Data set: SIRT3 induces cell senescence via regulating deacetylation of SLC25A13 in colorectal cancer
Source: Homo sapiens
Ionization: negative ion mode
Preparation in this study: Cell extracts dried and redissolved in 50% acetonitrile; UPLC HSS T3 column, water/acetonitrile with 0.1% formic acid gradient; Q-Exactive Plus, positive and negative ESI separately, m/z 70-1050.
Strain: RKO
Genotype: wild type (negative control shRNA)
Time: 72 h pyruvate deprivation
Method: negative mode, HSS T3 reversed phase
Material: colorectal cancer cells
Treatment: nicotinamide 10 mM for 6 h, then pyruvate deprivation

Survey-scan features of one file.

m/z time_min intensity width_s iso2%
366.129 8.29 3.6e5 7 -
413.202 8.29 3.3e5 5 -
165.031 8.29 3.3e5 6 -
260.103 8.29 2.1e5 7 -
407.171 8.31 2.1e6 3 -
261.087 8.31 1.5e6 4 -
273.108 8.31 7.7e5 3 -
219.076 8.31 6.3e5 4 -
324.192 8.31 6.0e5 5 -
394.009 8.31 5.9e5 4 -
116.049 8.31 5.5e5 3 -
1018.397 8.31 5.4e5 4 -
348.004 8.31 5.0e5 4 -
175.060 8.31 5.0e5 9 -
235.071 8.31 5.0e5 3 -
415.090 8.31 4.8e5 5 -
390.015 8.31 4.3e5 4 -
201.087 8.31 4.2e5 4 -
408.140 8.31 3.7e5 7 -
349.012 8.31 3.3e5 4 -
350.134 8.31 3.1e5 6 -
301.079 8.31 3.0e5 4 -
548.114 8.31 2.9e5 5 -
351.012 8.31 2.7e5 4 -
168.065 8.31 2.6e5 6 -
551.111 8.31 2.3e5 4 -
547.169 8.31 2.2e5 4 -
380.145 8.31 1.8e5 9 -
288.072 8.31 1.8e5 4 -
215.055 8.31 1.7e5 12 -
96.968 8.33 2.1e6 14 -
394.054 8.33 1.7e6 4 -
233.059 8.33 1.2e6 4 -
305.080 8.33 1.1e6 4 -
331.059 8.33 1.1e6 4 -
78.957 8.33 1.0e6 16 -
219.086 8.33 9.6e5 5 -
337.103 8.33 8.8e5 3 -
87.043 8.33 8.1e5 7 -
281.110 8.33 7.4e5 5 -
